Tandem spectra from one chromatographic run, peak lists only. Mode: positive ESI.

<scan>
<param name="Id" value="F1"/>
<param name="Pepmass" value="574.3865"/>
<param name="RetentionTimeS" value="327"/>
<mass_to_charge>574.3909 572.3372 469.1404 295.1475 265.1034 240.1180 237.0771 228.1256 219.1199 182.0708 177.1078 176.1223 139.0764 117.0524</mass_to_charge>
<intensity>100 14 14 14 16 14 14 20 15 14 38 14 14 14</intensity>
</scan>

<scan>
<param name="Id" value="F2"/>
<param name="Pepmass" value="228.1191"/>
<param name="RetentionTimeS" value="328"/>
<mass_to_charge>228.1195 186.9491 181.9482 142.0749 121.1038 109.1010 99.0953</mass_to_charge>
<intensity>100 11 9 12 13 12 14</intensity>
</scan>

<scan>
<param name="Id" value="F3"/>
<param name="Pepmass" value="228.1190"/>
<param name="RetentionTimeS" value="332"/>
<mass_to_charge>228.1198 195.1310 193.9865 186.9695 175.1530 169.1561 145.9289 135.9412 114.9682 101.9663</mass_to_charge>
<intensity>100 6 4 16 11 11 16 20 9 10</intensity>
</scan>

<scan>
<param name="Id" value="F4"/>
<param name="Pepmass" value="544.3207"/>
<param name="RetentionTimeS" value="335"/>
<mass_to_charge>395.4798 380.2205 331.2371 324.2497 289.2160 270.1127 243.2211 228.1225 228.0888 207.1130 133.0842 90.0576 89.0599 89.0463</mass_to_charge>
<intensity>12 15 12 12 11 13 12 100 14 12 20 14 14 13</intensity>
</scan>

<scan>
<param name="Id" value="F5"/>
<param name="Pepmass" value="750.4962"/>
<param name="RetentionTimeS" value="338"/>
<mass_to_charge>750.4990 748.5499 679.4461 618.3710 579.4468 536.4248 393.2141 372.8553 328.1550 325.2194 319.2266 159.1173 133.0871 103.0753</mass_to_charge>
<intensity>100 2 2 2 2 2 2 4 2 2 2 2 2 2</intensity>
</scan>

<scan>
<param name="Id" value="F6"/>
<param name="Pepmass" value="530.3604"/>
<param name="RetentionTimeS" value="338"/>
<mass_to_charge>530.3647 528.4134 527.3419 527.3032 496.7384 414.0661 325.2483 241.1532 213.0900 205.1449 199.1652 177.1108 133.0875 131.1069</mass_to_charge>
<intensity>100 6 6 3 4 4 4 4 3 3 3 3 6 3</intensity>
</scan>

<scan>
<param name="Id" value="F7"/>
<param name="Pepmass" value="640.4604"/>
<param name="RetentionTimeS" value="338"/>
<mass_to_charge>640.4607 638.3546 633.4473 490.3720 446.3489 403.3208 402.3217 322.2315 319.2491 278.1622 238.1628 221.1344 133.0858 89.0601</mass_to_charge>
<intensity>100 9 7 11 12 8 36 11 10 8 9 14 8 9</intensity>
</scan>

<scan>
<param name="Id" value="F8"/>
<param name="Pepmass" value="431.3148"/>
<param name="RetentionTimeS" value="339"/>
<mass_to_charge>431.3174 429.2527 428.7815 414.3091 413.2921 261.1422 249.1814 241.1752 228.0967 207.1413 176.0993 175.1083 159.1313 124.0790</mass_to_charge>
<intensity>100 29 33 37 48 27 43 30 34 44 31 28 44 32</intensity>
</scan>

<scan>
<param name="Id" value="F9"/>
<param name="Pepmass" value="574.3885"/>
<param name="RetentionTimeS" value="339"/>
<mass_to_charge>574.3914 572.4471 571.4294 566.3694 515.0043 416.0721 390.7662 258.2783 221.1431 205.1468 151.0714 147.0762 133.0834 85.0677</mass_to_charge>
<intensity>100 15 12 13 13 13 14 13 13 12 16 12 15 12</intensity>
</scan>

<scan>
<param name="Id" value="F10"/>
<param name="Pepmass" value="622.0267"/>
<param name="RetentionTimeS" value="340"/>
<mass_to_charge>622.0286 620.4397 619.4241 618.4169 540.0203 331.9520 312.0076 307.1859 303.2284 274.9329 267.9368 229.9208 141.1298 103.0757</mass_to_charge>
<intensity>100 9 13 5 8 6 5 4 5 5 6 4 5 4</intensity>
</scan>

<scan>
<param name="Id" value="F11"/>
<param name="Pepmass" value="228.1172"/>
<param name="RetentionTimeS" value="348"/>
<mass_to_charge>213.2467 211.1346 208.1653 201.1254 172.0249 159.9647 153.0659 145.9290 128.9498 125.9616</mass_to_charge>
<intensity>56 66 97 72 78 60 33 40 61 100</intensity>
</scan>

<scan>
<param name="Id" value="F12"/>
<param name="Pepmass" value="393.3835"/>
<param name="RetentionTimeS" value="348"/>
<mass_to_charge>393.3841 391.7038 391.2517 335.2234 322.3022 321.2982 320.2940 316.2578 149.1358 129.0931</mass_to_charge>
<intensity>83 2 4 2 4 25 100 2 3 2</intensity>
</scan>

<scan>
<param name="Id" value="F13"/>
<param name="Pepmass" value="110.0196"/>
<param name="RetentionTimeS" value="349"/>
<mass_to_charge>98.5156 89.5084 88.0020</mass_to_charge>
<intensity>100 69 40</intensity>
</scan>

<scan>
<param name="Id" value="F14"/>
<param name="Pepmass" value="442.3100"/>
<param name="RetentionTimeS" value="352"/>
<mass_to_charge>442.3103 439.2845 425.2701 398.2746 367.2590 364.3046 363.3082 283.1826 243.1191 229.1128 177.1155 173.1559 109.1001 97.0996</mass_to_charge>
<intensity>100 4 4 5 4 5 16 4 4 4 4 4 4 4</intensity>
</scan>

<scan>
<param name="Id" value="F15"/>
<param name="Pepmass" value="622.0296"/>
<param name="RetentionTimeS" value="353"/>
<mass_to_charge>622.0308 620.4254 619.4157 619.3091 618.4157 580.3931 558.0147 540.0057 415.9752 393.9702 329.9600 290.9210 208.1313 87.0855</mass_to_charge>
<intensity>100 7 15 30 9 6 6 18 7 8 9 7 6 6</intensity>
</scan>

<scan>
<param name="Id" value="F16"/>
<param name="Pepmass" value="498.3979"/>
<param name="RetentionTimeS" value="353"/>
<mass_to_charge>498.3952 483.3115 481.3742 455.3156 437.3008 419.2889 413.3104 409.3087 395.2965 391.3015 201.1650 189.1615 187.1443 133.1024</mass_to_charge>
<intensity>66 31 60 91 38 65 51 100 38 35 23 40 32 26</intensity>
</scan>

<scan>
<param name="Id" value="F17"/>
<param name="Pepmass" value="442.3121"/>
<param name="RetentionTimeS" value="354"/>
<mass_to_charge>442.3084 440.2701 424.3695 423.3578 395.2932 364.3100 355.1474 262.1929 251.1192 221.1310 217.1563 149.1309 133.0946 109.1014</mass_to_charge>
<intensity>100 11 18 18 18 14 12 12 15 21 12 14 13 17</intensity>
</scan>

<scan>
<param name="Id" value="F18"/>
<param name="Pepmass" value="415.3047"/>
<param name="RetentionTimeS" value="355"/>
<mass_to_charge>415.3040 413.1909 398.3047 397.3026 361.0383 209.1502 191.1500 175.0595 165.0999 161.1306 137.1320 107.0830 96.9204 85.0961</mass_to_charge>
<intensity>100 9 5 8 5 10 5 8 5 6 6 7 5 6</intensity>
</scan>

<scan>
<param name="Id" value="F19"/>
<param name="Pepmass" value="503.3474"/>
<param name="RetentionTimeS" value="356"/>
<mass_to_charge>503.3484 500.4032 500.3453 467.2998 456.3620 419.1496 359.1309 353.2522 319.2247 312.1192 205.1446 203.1432 187.1466 89.0564</mass_to_charge>
<intensity>100 10 10 8 9 11 8 9 12 8 8 11 11 10</intensity>
</scan>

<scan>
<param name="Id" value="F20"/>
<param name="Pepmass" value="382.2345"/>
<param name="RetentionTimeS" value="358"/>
<mass_to_charge>382.2396 344.2319 342.2965 342.2127 341.2660 341.2055 339.1917 322.2273 320.2391 240.2261 217.1740 200.1428 195.1255 159.1193</mass_to_charge>
<intensity>19 4 5 29 7 100 6 4 7 9 6 5 5 5</intensity>
</scan>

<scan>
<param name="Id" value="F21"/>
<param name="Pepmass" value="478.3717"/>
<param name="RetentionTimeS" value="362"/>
<mass_to_charge>478.3722 451.3722 450.3815 435.3461 434.3484 399.3053 241.2342 240.2303 212.2339 143.1026 133.0866</mass_to_charge>
<intensity>59 2 4 3 10 5 22 100 3 3 2</intensity>
</scan>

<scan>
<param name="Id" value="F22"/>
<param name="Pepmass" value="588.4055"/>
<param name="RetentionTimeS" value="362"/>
<mass_to_charge>588.4052 569.4265 568.4176 501.3527 329.1723 291.2206 289.1887 277.9386 262.1683 228.1151 193.0467 133.0835 89.0341 87.0443</mass_to_charge>
<intensity>100 2 2 2 2 2 1 2 2 2 2 3 2 2</intensity>
</scan>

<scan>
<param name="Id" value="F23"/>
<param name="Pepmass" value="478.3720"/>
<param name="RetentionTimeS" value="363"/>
<mass_to_charge>478.3751 462.3450 462.3144 452.7253 400.3089 399.3058 365.2014 355.2771 240.2336 240.0077 235.1492 212.2390 168.0370 143.1090</mass_to_charge>
<intensity>52 7 8 8 10 49 7 14 100 7 7 8 8 9</intensity>
</scan>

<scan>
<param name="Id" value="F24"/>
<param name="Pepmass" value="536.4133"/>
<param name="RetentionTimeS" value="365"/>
<mass_to_charge>536.4199 534.3534 496.3140 495.3406 494.3329 493.3301 492.3915 472.3427 471.3390 309.2793 255.2515 255.2108 254.2473 89.0606</mass_to_charge>
<intensity>33 12 11 11 16 31 21 12 28 10 27 11 100 11</intensity>
</scan>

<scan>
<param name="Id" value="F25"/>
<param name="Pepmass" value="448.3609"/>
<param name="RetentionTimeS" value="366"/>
<mass_to_charge>448.3672 446.2339 425.1740 419.1716 407.2051 407.1701 406.3633 387.3727 387.1797 255.2511 254.2477 186.1098 165.0901 128.1488</mass_to_charge>
<intensity>13 6 7 9 8 6 6 6 6 15 100 7 6 7</intensity>
</scan>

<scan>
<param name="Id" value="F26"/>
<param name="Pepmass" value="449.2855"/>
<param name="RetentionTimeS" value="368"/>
<mass_to_charge>449.2899 447.3031 447.2608 355.2945 321.2322 310.3033 301.1666 255.2540 254.2474 209.1209 149.0705 147.0684 133.0862 97.0296</mass_to_charge>
<intensity>100 14 14 8 9 8 13 8 11 7 10 8 7 8</intensity>
</scan>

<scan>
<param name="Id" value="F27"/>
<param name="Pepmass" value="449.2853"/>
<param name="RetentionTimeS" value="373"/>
<mass_to_charge>449.2843 443.1890 429.2017 395.1665 379.7194 344.2446 287.2551 211.2068 189.1310 179.1270 171.1716 159.0942 147.0991 133.0674</mass_to_charge>
<intensity>100 6 5 6 7 5 5 5 7 7 8 7 14 5</intensity>
</scan>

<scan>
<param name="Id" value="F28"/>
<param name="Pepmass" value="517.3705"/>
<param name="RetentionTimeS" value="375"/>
<mass_to_charge>517.3707 515.3512 514.3297 511.7925 479.3573 438.3730 438.3096 421.3464 403.1942 239.1466 228.2007 227.2004 177.1122 175.1279</mass_to_charge>
<intensity>100 9 5 6 5 12 7 17 6 4 7 13 5 5</intensity>
</scan>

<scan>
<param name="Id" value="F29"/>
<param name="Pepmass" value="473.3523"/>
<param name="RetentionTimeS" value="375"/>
<mass_to_charge>455.3531 394.3457 377.3266 359.2017 291.2873 228.2069 227.1996 221.1873 217.1963 215.1814 160.1241 155.0983 133.1037 133.0851</mass_to_charge>
<intensity>28 12 16 9 10 18 100 9 13 10 11 12 10 21</intensity>
</scan>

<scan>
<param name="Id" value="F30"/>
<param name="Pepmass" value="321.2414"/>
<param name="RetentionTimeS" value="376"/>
<mass_to_charge>321.2374 304.2328 303.2289 275.2356 258.2241 257.2253 205.1222 201.1606 193.1226 162.1335 147.1150 125.1316 123.1175 109.1007</mass_to_charge>
<intensity>73 9 100 56 11 25 11 16 43 10 11 16 10 25</intensity>
</scan>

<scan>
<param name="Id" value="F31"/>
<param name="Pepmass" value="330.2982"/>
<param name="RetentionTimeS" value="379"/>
<mass_to_charge>330.2971 326.9655 287.1963 264.9981 255.2492 254.2473 252.8724 219.1783 206.1027 177.0508 153.0902 141.0636 120.0976 102.0919</mass_to_charge>
<intensity>53 5 6 3 21 100 3 4 4 4 5 5 5 4</intensity>
</scan>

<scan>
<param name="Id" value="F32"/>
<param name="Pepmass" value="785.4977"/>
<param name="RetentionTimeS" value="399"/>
<mass_to_charge>785.5016 783.5881 782.5435 781.5242 731.9896 725.4453 699.4030 685.4081 527.2546 507.2761 417.1745 247.2193 229.2177 183.0974</mass_to_charge>
<intensity>100 2 3 2 2 2 2 3 2 2 2 2 3 2</intensity>
</scan>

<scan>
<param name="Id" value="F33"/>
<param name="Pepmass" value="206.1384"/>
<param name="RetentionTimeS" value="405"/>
<mass_to_charge>206.1353 188.1977 188.1300 187.1447 166.1129 161.1331 113.0664</mass_to_charge>
<intensity>100 2 10 4 3 4 4</intensity>
</scan>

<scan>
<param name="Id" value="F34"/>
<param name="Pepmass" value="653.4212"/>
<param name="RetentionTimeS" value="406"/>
<mass_to_charge>653.4220 651.4111 651.3654 609.3636 575.4189 572.4622 553.3071 550.8080 287.1434 228.2023 191.1324 187.1262 154.0600 131.0707</mass_to_charge>
<intensity>100 4 3 2 4 2 3 2 2 2 2 2 2 2</intensity>
</scan>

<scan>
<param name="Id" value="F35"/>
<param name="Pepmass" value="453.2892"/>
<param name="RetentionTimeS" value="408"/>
<mass_to_charge>453.2870 450.8357 437.3330 409.3311 395.2453 352.1968 351.6992 351.1951 315.3070 271.2360 194.9748 177.1075 133.0865 125.1329</mass_to_charge>
<intensity>100 16 19 15 15 15 15 32 23 15 21 16 14 16</intensity>
</scan>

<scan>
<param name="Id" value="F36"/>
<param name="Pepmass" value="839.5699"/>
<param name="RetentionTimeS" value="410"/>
<mass_to_charge>839.5693 837.5569 836.6345 817.5384 745.9788 648.3441 537.2692 525.2879 449.2330 406.2623 333.0107 292.2898 135.1032 103.0412</mass_to_charge>
<intensity>100 14 4 3 3 4 4 3 3 3 4 4 4 3</intensity>
</scan>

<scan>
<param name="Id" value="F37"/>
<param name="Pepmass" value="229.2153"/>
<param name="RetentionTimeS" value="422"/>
<mass_to_charge>229.2117 203.0486 182.9645 85.1006</mass_to_charge>
<intensity>100 16 12 16</intensity>
</scan>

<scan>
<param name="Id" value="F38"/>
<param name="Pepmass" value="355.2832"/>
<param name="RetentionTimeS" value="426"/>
<mass_to_charge>353.2935 338.3387 336.3055 332.3129 331.3026 313.2959 267.2487 258.2947 254.2297 251.2668 184.8795 133.0982 113.0792 111.0634</mass_to_charge>
<intensity>27 18 13 25 100 17 20 14 15 14 14 13 23 17</intensity>
</scan>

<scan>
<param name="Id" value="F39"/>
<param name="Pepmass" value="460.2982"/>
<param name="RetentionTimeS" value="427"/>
<mass_to_charge>460.2957 458.3680 458.2820 425.0920 411.3573 378.2720 372.3464 351.6950 351.1955 281.2242 243.8223 135.1012 134.0889 133.0867</mass_to_charge>
<intensity>100 23 36 19 21 24 25 24 43 22 22 20 19 55</intensity>
</scan>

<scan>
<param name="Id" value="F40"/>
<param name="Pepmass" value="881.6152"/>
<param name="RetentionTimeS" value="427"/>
<mass_to_charge>881.6156 879.6082 878.6763 878.6265 877.6515 877.5394 863.2968 853.5243 495.2285 461.9820 449.7072 259.2037 196.8616 183.1131</mass_to_charge>
<intensity>100 7 7 3 7 3 5 3 4 3 3 3 4 4</intensity>
</scan>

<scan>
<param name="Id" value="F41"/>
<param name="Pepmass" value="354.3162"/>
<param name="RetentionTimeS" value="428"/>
<mass_to_charge>354.3146 338.3576 331.3016 313.2913 270.3091 231.1659 148.0803 131.0841 129.1076 117.0740 113.0794 99.0621 91.0407 75.0252</mass_to_charge>
<intensity>100 30 86 13 11 13 12 10 10 13 37 11 14 11</intensity>
</scan>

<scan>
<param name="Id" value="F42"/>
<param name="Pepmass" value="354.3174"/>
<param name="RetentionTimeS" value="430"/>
<mass_to_charge>354.3177 352.3605 338.3336 332.3029 331.3011 314.3011 295.2910 251.1110 228.1160 140.0867 128.0943 113.0816 103.0596 99.0607</mass_to_charge>
<intensity>100 12 14 24 50 15 14 11 20 13 12 39 12 15</intensity>
</scan>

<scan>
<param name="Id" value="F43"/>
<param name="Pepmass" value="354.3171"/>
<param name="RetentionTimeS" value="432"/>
<mass_to_charge>354.3148 349.3125 331.3047 314.2921 313.2917 295.2722 293.1757 175.0961 147.0804 125.1183 118.0376 113.0806 101.0406 77.0072</mass_to_charge>
<intensity>100 13 46 16 20 10 10 10 9 12 10 17 17 13</intensity>
</scan>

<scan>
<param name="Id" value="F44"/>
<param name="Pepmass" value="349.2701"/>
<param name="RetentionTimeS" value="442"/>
<mass_to_charge>349.2734 347.2883 346.2817 321.2190 307.2571 306.2522 260.2740 260.2382 259.2466 246.0903 228.1163 195.2055 195.0046 131.0708</mass_to_charge>
<intensity>95 21 26 20 23 100 29 60 21 16 18 28 35 33</intensity>
</scan>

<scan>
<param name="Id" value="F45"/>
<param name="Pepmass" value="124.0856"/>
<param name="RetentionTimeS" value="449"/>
<mass_to_charge>124.0865 115.9723 113.9649</mass_to_charge>
<intensity>100 7 6</intensity>
</scan>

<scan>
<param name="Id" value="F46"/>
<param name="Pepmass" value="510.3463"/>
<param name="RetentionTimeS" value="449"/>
<mass_to_charge>510.3436 508.5827 508.3233 499.8387 449.3626 389.2196 331.1238 315.7308 278.0989 191.1281 149.1308 147.0990 133.0830 103.0743</mass_to_charge>
<intensity>100 8 7 7 4 5 5 4 5 4 5 5 11 5</intensity>
</scan>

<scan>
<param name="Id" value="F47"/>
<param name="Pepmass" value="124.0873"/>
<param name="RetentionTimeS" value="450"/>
<mass_to_charge>124.0865 124.0328 123.9650 123.0954</mass_to_charge>
<intensity>100 14 10 12</intensity>
</scan>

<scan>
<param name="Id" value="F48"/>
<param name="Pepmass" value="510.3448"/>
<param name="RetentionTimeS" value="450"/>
<mass_to_charge>510.3408 508.5651 508.3451 493.4181 454.2618 239.9472 235.1851 226.1318 219.1680 217.9586 201.1131 185.1918 147.1052 133.0868</mass_to_charge>
<intensity>100 10 14 13 9 8 9 8 8 18 9 9 9 11</intensity>
</scan>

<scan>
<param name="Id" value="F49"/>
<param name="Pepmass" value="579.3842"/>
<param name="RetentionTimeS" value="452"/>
<mass_to_charge>579.3879 577.3615 361.2509 273.2408 229.2145 177.1092 161.1132 161.0786 145.1212 133.0813 117.0759 114.1373 103.0748 87.0449</mass_to_charge>
<intensity>100 23 16 26 18 23 18 17 40 17 23 18 17 16</intensity>
</scan>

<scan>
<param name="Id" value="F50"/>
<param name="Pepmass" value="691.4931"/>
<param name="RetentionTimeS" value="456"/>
<mass_to_charge>691.4955 689.5038 688.5462 687.5464 683.4565 573.6977 567.2935 275.0353 259.2236 228.1205 205.1512 166.0891 133.0875 103.0719</mass_to_charge>
<intensity>100 1 1 2 1 1 1 1 2 3 1 1 2 2</intensity>
</scan>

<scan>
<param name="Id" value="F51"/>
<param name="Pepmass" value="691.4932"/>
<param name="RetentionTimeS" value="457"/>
<mass_to_charge>691.4923 689.4956 689.4213 689.1183 689.0889 688.4518 540.8623 417.2628 317.2011 315.1047 295.0464 229.1443 229.1211 228.1194</mass_to_charge>
<intensity>100 12 6 5 6 4 4 4 8 4 5 4 4 20</intensity>
</scan>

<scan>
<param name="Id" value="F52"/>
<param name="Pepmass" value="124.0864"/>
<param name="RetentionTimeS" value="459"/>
<mass_to_charge>124.0857 116.9741</mass_to_charge>
<intensity>100 8</intensity>
</scan>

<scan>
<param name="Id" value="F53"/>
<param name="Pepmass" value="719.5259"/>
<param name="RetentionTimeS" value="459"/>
<mass_to_charge>719.5266 717.5003 675.4573 575.4260 441.3372 273.2419 264.1896 228.1209 227.1242 191.1263 185.1911 145.0805 129.0910 87.0454</mass_to_charge>
<intensity>100 4 4 3 3 3 3 4 3 3 4 4 4 3</intensity>
</scan>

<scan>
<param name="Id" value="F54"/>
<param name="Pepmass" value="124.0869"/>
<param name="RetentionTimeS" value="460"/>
<mass_to_charge>124.1394 124.1160 124.0856 124.0372 123.0919</mass_to_charge>
<intensity>2 7 100 35 21</intensity>
</scan>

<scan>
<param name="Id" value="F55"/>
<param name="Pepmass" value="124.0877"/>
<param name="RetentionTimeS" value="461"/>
<mass_to_charge>124.0853 115.9570</mass_to_charge>
<intensity>100 11</intensity>
</scan>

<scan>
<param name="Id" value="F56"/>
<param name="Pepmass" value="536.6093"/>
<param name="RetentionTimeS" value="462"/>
<mass_to_charge>536.6089 534.5960 481.2710 433.7948 327.1961 298.3465 255.2663 243.2287 230.2183 223.0611 221.1205 133.0869 103.0787 87.0803</mass_to_charge>
<intensity>100 5 3 3 3 5 3 2 3 4 2 3 3 2</intensity>
</scan>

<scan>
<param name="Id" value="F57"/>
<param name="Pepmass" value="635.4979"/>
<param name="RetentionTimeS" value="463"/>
<mass_to_charge>632.4393 506.3206 374.7711 371.2745 370.2686 347.2558 330.2482 329.2420 228.1228 221.1595 191.1851 145.0823 115.0753 105.0431</mass_to_charge>
<intensity>8 5 6 9 50 17 29 100 5 6 9 5 5 6</intensity>
</scan>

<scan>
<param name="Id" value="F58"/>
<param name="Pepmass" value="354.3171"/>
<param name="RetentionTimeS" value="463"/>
<mass_to_charge>354.3168 332.3048 331.3030 320.2554 313.2929 310.2640 295.2848 265.2269 252.2230 162.1405 154.1034 145.1060 131.1090 99.0690</mass_to_charge>
<intensity>100 8 64 6 24 6 15 6 7 5 5 6 7 6</intensity>
</scan>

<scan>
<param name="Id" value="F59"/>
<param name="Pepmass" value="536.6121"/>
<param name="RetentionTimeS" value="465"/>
<mass_to_charge>536.6129 505.1216 495.3531 371.0990 345.3052 298.3461 294.1105 285.3364 284.3275 240.2356 228.1281 177.1078 145.1008 133.0831</mass_to_charge>
<intensity>100 2 2 2 2 2 3 3 5 2 2 2 2 2</intensity>
</scan>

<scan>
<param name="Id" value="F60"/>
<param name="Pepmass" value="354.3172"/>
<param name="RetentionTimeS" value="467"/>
<mass_to_charge>354.3147 337.3053 336.3044 332.3123 331.2979 320.0225 313.2883 300.0304 295.2939 239.2287 230.2422 180.8808 147.0939 113.0760</mass_to_charge>
<intensity>100 6 5 5 51 6 19 6 7 5 6 5 5 6</intensity>
</scan>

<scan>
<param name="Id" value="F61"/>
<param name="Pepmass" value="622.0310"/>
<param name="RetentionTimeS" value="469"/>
<mass_to_charge>622.0350 620.4165 619.4089 590.3882 540.0150 455.9872 444.9908 415.9775 277.2053 233.1701 206.9645 171.1790 133.0808 99.0783</mass_to_charge>
<intensity>100 7 7 6 10 7 7 8 6 19 7 6 8 7</intensity>
</scan>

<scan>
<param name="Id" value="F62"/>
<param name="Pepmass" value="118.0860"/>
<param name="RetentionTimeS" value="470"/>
<mass_to_charge>118.0883 114.9598</mass_to_charge>
<intensity>100 13</intensity>
</scan>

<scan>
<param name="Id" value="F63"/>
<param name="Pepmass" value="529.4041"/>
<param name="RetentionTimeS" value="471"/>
<mass_to_charge>529.4064 527.3987 525.6238 411.2940 379.3066 335.2605 319.2644 264.1983 238.1353 228.1220 219.1530 205.1472 125.1292 89.0577</mass_to_charge>
<intensity>100 7 7 7 5 7 6 7 7 8 7 6 6 7</intensity>
</scan>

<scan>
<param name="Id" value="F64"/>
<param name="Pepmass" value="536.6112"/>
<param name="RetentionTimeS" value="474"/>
<mass_to_charge>536.6107 534.3831 533.3732 371.1011 339.0877 323.7433 313.2141 308.1149 298.3475 284.3279 251.1230 225.1259 207.1266 185.1891</mass_to_charge>
<intensity>100 18 13 2 2 1 2 2 4 3 2 2 3 2</intensity>
</scan>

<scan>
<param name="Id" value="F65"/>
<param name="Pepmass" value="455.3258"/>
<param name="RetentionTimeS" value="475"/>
<mass_to_charge>455.3294 360.7646 347.2732 273.1603 272.7037 245.2475 235.0602 228.1101 226.2567 223.1163 173.1519 115.1122 101.0938 81.0312</mass_to_charge>
<intensity>42 18 22 18 17 19 20 20 29 22 26 67 25 100</intensity>
</scan>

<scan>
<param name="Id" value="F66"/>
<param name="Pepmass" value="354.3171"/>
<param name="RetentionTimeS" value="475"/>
<mass_to_charge>354.3183 332.3030 331.3015 313.2930 312.2771 296.2831 295.2813 251.2679 161.0892 145.1048 113.0814 111.0636 99.0621 77.0015</mass_to_charge>
<intensity>100 9 64 12 4 6 9 5 6 4 5 4 10 6</intensity>
</scan>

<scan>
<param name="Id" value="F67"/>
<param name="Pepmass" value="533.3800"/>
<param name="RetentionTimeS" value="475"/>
<mass_to_charge>533.3811 531.3791 531.3442 530.4204 468.7149 316.9396 313.2011 287.2573 229.1230 205.1472 177.1100 134.0875 133.0859 98.9842</mass_to_charge>
<intensity>100 2 3 2 2 2 2 2 3 2 2 2 2 2</intensity>
</scan>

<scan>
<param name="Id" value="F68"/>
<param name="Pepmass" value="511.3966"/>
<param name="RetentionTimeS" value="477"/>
<mass_to_charge>511.4010 509.3340 339.3331 320.2677 319.2606 262.2222 261.2172 251.1628 250.1826 231.2088 193.1234 171.1729 127.1484 117.0871</mass_to_charge>
<intensity>61 42 23 30 100 87 88 26 19 20 36 22 27 19</intensity>
</scan>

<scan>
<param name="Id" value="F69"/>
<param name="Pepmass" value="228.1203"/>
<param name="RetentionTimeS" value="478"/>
<mass_to_charge>209.1880 128.9484 117.9587</mass_to_charge>
<intensity>47 30 100</intensity>
</scan>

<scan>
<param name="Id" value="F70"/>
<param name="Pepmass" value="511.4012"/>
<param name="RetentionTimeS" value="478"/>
<mass_to_charge>511.4012 509.8536 509.5748 508.5950 386.2546 320.2708 319.2617 261.2198 205.1414 190.9071 163.1344 135.0775 98.9887 89.0620</mass_to_charge>
<intensity>25 22 22 29 19 24 100 96 18 17 18 19 17 20</intensity>
</scan>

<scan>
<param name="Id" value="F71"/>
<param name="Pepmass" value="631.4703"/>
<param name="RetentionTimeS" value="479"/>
<mass_to_charge>631.4745 629.4121 592.2783 574.4091 518.3473 489.2980 425.8721 418.2353 373.0994 323.2084 235.1750 167.0976 155.0790 87.0495</mass_to_charge>
<intensity>100 4 4 3 3 3 4 4 4 3 4 4 4 5</intensity>
</scan>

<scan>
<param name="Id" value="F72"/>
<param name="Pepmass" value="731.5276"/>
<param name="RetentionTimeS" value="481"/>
<mass_to_charge>731.5204 729.4814 728.9854 728.4926 702.9377 585.5291 559.5450 557.4301 533.3378 439.3854 395.9555 293.1880 187.1146 147.1026</mass_to_charge>
<intensity>100 26 14 33 16 11 15 12 12 13 15 11 21 11</intensity>
</scan>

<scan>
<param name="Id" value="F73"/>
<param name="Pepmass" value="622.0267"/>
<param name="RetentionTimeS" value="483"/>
<mass_to_charge>622.0279 620.4152 619.9261 619.4249 558.0054 547.9823 540.0038 455.9982 351.9640 290.9348 221.1540 184.9791 107.0772 103.0760</mass_to_charge>
<intensity>100 18 8 12 12 9 7 7 11 6 7 6 7 6</intensity>
</scan>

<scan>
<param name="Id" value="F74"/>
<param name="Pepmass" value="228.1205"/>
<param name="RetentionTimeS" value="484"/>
<mass_to_charge>228.1230 176.1484</mass_to_charge>
<intensity>100 15</intensity>
</scan>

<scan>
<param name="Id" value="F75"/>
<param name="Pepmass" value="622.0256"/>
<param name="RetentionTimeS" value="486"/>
<mass_to_charge>622.0257 619.9224 619.4151 602.0161 539.9886 504.8942 475.9895 389.2885 371.2419 331.9508 331.2857 207.1250 103.0731 101.0579</mass_to_charge>
<intensity>100 10 43 7 8 8 6 7 12 9 6 7 7 15</intensity>
</scan>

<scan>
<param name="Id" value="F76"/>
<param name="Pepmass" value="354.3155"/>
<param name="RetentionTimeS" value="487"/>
<mass_to_charge>354.3195 336.3069 331.3055 314.2977 313.2917 295.3273 209.2289 179.1764 151.1449 147.0835 135.0823 131.0913 113.0799 77.0038</mass_to_charge>
<intensity>100 11 71 9 9 7 7 7 6 6 7 9 17 6</intensity>
</scan>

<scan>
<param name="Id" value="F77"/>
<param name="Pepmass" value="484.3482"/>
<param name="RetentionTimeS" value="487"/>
<mass_to_charge>482.3465 429.2890 425.3799 417.2470 347.2827 244.1616 243.1759 233.1773 231.1914 175.1306 173.1537 117.0913 115.1130 97.1001</mass_to_charge>
<intensity>42 42 38 45 92 48 46 43 96 48 85 54 100 37</intensity>
</scan>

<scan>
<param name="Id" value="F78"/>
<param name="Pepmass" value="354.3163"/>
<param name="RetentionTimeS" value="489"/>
<mass_to_charge>354.3183 332.3055 331.3032 313.2890 295.2832 291.2097 191.9017 191.1850 154.1055 113.0773 103.0582 100.0629 99.0623 97.0988</mass_to_charge>
<intensity>100 12 47 10 6 4 4 5 6 6 5 6 7 5</intensity>
</scan>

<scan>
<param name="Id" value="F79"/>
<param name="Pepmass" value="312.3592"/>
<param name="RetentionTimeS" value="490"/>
<mass_to_charge>312.3627 293.2698 290.0855 285.1053 272.7742 243.1110 205.0957 197.2115 129.0689 127.0920 118.0070 91.0528</mass_to_charge>
<intensity>100 4 6 5 3 7 5 5 5 4 5 5</intensity>
</scan>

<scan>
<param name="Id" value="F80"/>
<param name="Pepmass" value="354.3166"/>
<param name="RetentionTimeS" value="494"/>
<mass_to_charge>354.3168 345.8205 331.3016 314.2967 313.2917 203.1832 167.1295 162.0947 147.0816 129.0743 111.1220 101.0414 99.0608 77.0082</mass_to_charge>
<intensity>100 4 38 10 28 4 4 4 5 4 4 5 10 6</intensity>
</scan>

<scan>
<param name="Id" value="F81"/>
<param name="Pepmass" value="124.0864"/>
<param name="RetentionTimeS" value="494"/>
<mass_to_charge>124.0874 121.9657</mass_to_charge>
<intensity>100 4</intensity>
</scan>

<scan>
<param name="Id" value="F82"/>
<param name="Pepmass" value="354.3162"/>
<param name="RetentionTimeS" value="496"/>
<mass_to_charge>354.3192 332.3068 331.3016 313.2903 308.9966 275.2328 147.0835 129.0769 127.0907 117.0732 113.0769 99.0662 97.0976 95.0343</mass_to_charge>
<intensity>100 9 60 11 5 7 6 5 7 9 14 6 4 5</intensity>
</scan>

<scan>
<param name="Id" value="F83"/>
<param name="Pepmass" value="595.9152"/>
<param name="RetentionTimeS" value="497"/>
<mass_to_charge>595.9104 593.9270 592.4260 540.3972 413.2615 332.1879 254.1422 228.1218 171.0979 170.1955 155.1773 111.1157 102.0652 97.1038</mass_to_charge>
<intensity>67 63 48 53 52 56 52 79 63 51 100 50 51 72</intensity>
</scan>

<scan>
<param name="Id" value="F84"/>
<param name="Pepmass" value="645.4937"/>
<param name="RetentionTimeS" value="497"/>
<mass_to_charge>645.4930 643.9296 643.5357 642.4224 626.4910 625.4995 610.0722 563.3528 387.2362 324.0971 261.2232 256.8222 191.0222 103.0775</mass_to_charge>
<intensity>100 9 6 8 6 6 8 9 7 7 13 6 7 16</intensity>
</scan>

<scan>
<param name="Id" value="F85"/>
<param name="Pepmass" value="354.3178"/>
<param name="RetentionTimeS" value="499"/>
<mass_to_charge>354.3198 332.3073 331.3012 315.2976 313.2936 295.2797 207.2174 154.1071 113.0781 111.0572 103.0511 101.0584 99.0643 97.0476</mass_to_charge>
<intensity>100 23 52 4 25 5 4 5 9 5 4 4 9 4</intensity>
</scan>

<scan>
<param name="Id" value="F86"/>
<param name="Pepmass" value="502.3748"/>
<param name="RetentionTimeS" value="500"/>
<mass_to_charge>374.2139 292.2150 249.1683 242.0969 233.1778 231.0557 197.2328 176.1364 175.1335 173.1521 117.0904 115.1114 115.0755 97.1023</mass_to_charge>
<intensity>16 18 17 17 57 15 24 20 100 57 62 36 15 16</intensity>
</scan>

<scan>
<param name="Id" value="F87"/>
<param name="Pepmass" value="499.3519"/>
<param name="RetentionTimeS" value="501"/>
<mass_to_charge>421.2539 375.1925 295.1162 253.2851 239.1437 233.2110 233.1696 183.2110 177.1092 175.1351 173.1556 133.0874 117.0918 89.0581</mass_to_charge>
<intensity>33 27 26 67 30 32 30 33 77 33 55 100 41 33</intensity>
</scan>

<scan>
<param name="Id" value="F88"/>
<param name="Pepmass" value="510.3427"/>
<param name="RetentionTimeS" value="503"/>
<mass_to_charge>510.3410 508.5797 416.9388 389.2498 308.8094 289.2305 268.9946 265.1597 214.1599 189.0456 175.1324 115.1077 98.9852 80.9486</mass_to_charge>
<intensity>100 44 48 72 38 77 38 61 81 51 70 58 49 51</intensity>
</scan>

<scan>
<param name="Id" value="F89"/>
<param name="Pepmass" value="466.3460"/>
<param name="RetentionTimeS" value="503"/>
<mass_to_charge>447.2603 375.2328 372.2188 353.2099 316.8098 232.1287 227.9662 177.1100 167.1077 133.0830 113.1351 111.1109 90.0632 80.0538</mass_to_charge>
<intensity>69 74 71 51 85 53 62 100 57 61 67 52 63 77</intensity>
</scan>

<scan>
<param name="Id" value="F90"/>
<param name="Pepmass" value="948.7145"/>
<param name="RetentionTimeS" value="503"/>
<mass_to_charge>948.7159 931.6931 915.0983 873.1226 832.5524 791.5718 713.4747 546.0396 506.7972 378.9841 228.1210 177.1082 133.0847 89.0618</mass_to_charge>
<intensity>100 13 10 10 10 10 9 9 11 11 26 16 17 23</intensity>
</scan>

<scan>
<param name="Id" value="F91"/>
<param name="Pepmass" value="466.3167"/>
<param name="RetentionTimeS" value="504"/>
<mass_to_charge>466.3200 437.2190 435.2166 422.9730 395.2804 353.7774 330.6920 289.1958 261.1891 241.0894 177.1107 166.0844 161.1153 89.0602</mass_to_charge>
<intensity>100 5 20 14 5 4 24 18 6 19 20 26 23 29</intensity>
</scan>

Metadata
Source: Homo sapiens
Acquired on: maXis
Preparation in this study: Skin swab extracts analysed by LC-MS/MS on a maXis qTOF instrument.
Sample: material: skin swab extract
Study: skin swabs
MassIVE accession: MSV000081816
